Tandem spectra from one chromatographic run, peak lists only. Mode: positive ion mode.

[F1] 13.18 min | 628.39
<peaks>
452.2545 <5>
498.0736 <7>
499.1989 <5>
563.0615 <9>
566.5318 <4>
567.5081 <7>
580.7795 <4>
582.1338 <6>
583.3682 <7>
584.3103 <21>
589.7148 <4>
592.0486 <11>
592.9124 <10>
598.1689 <8>
599.9998 <5>
601.2242 <4>
610.2266 <100>
611.1526 <38>
611.8963 <4>
619.5056 <7>
</peaks>

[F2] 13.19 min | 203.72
<peaks>
125.9795 <39>
143.0305 <5>
145.0896 <5>
147.1172 <9>
157.0255 <12>
159.0822 <13>
160.1321 <6>
161.1703 <23>
162.0432 <4>
166.8961 <4>
167.9740 <21>
175.0771 <23>
175.9478 <9>
184.9363 <80>
186.0141 <100>
186.9648 <5>
</peaks>

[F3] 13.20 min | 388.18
<peaks>
247.0190 <17>
263.0776 <4>
286.8522 <4>
288.1640 <4>
321.0879 <5>
325.2915 <5>
326.0976 <7>
339.3696 <4>
342.2639 <12>
343.2150 <6>
344.2172 <14>
345.1917 <5>
352.2739 <9>
353.2082 <20>
356.1445 <11>
358.3245 <7>
360.1860 <4>
370.1115 <100>
371.0992 <12>
388.1805 <10>
</peaks>

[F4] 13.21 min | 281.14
<peaks>
217.1986 <6>
220.0607 <5>
221.0574 <9>
235.0497 <26>
238.0844 <7>
238.9937 <4>
245.0473 <20>
248.9299 <6>
251.0367 <8>
253.0591 <13>
263.1308 <100>
264.0501 <7>
</peaks>

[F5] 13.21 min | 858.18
<peaks>
263.0764 <5>
387.3438 <6>
461.1007 <4>
479.8856 <7>
501.0408 <11>
502.5588 <7>
531.5505 <10>
565.5901 <6>
623.5046 <6>
632.2443 <4>
658.3459 <9>
671.4050 <5>
712.3894 <5>
732.4515 <5>
732.9811 <5>
735.6100 <6>
758.8329 <8>
759.7299 <6>
769.4072 <9>
777.8120 <14>
794.2445 <11>
795.3444 <12>
804.2910 <15>
810.1271 <14>
811.4319 <7>
814.4468 <10>
820.3077 <9>
821.2261 <15>
821.9275 <12>
827.6053 <28>
828.1926 <13>
829.2374 <6>
839.3493 <100>
839.9856 <45>
840.5020 <39>
842.4776 <8>
</peaks>

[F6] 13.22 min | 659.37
<peaks>
531.1282 <6>
579.1376 <8>
587.7171 <6>
596.8139 <5>
599.1290 <5>
613.0765 <8>
615.1739 <22>
623.0988 <6>
624.3903 <7>
629.3052 <12>
641.1678 <100>
642.0709 <20>
642.5966 <7>
650.1868 <6>
</peaks>

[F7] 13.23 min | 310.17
<peaks>
162.0182 <4>
222.2027 <5>
224.1663 <5>
235.0654 <5>
236.0902 <6>
242.1418 <4>
247.0686 <4>
248.2621 <5>
250.2342 <5>
251.1418 <6>
254.1162 <5>
262.2572 <8>
263.1660 <5>
264.1279 <18>
265.1554 <9>
266.2114 <6>
267.0826 <5>
274.1175 <7>
278.1728 <15>
280.1604 <9>
282.0688 <9>
291.2295 <13>
292.1022 <100>
293.0428 <16>
295.3234 <4>
</peaks>

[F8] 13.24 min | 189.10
<peaks>
117.0600 <5>
126.9917 <6>
129.0746 <4>
131.0296 <6>
132.1260 <5>
143.0204 <13>
145.1664 <8>
147.0966 <41>
147.9731 <9>
161.0238 <68>
170.9959 <100>
172.1064 <9>
</peaks>

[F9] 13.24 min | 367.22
<peaks>
190.1792 <11>
231.9255 <5>
250.2126 <51>
285.2091 <7>
303.1299 <6>
307.2050 <100>
321.0518 <10>
322.1184 <6>
323.1992 <7>
331.1831 <16>
335.1320 <5>
336.9128 <5>
348.1595 <15>
349.1010 <87>
350.1658 <16>
</peaks>

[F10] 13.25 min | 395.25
<peaks>
139.9787 <6>
157.9860 <32>
161.1175 <4>
305.2994 <4>
323.3494 <8>
331.0898 <5>
333.1425 <8>
335.1700 <17>
347.2836 <5>
349.1664 <13>
350.1671 <9>
359.2019 <17>
365.1843 <8>
367.3271 <5>
377.1159 <100>
378.0131 <10>
</peaks>

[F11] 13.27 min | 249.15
<peaks>
145.0256 <9>
159.1673 <5>
162.9530 <10>
171.0528 <8>
175.0968 <7>
185.0692 <20>
187.1480 <4>
189.0466 <25>
193.0173 <5>
195.0172 <5>
203.0095 <24>
205.0743 <9>
207.0577 <6>
213.1336 <15>
221.0851 <15>
231.0105 <100>
231.9969 <5>
</peaks>

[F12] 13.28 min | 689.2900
<peaks>
385.2950 <4>
407.0979 <5>
461.0996 <4>
505.2118 <5>
526.2769 <22>
527.1678 <6>
576.9380 <4>
591.3651 <4>
625.1198 <6>
626.4984 <4>
627.2012 <8>
629.2413 <5>
630.3110 <4>
640.6160 <7>
643.4242 <7>
644.5771 <4>
645.3923 <16>
646.2354 <7>
650.9650 <5>
653.3102 <7>
653.9076 <5>
657.2552 <5>
659.3005 <12>
670.3943 <45>
671.1554 <100>
672.1943 <17>
679.7568 <8>
</peaks>

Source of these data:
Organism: Ircinia campana
Acquired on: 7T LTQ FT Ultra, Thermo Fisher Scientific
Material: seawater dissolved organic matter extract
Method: reverse phase LC, positive ESI, FT-ICR
Setting: near-shore hard bottom reef
Treatment: inhalant reef water
Study: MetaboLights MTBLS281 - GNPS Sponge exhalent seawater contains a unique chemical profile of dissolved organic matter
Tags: Coral reef sea water
Accession: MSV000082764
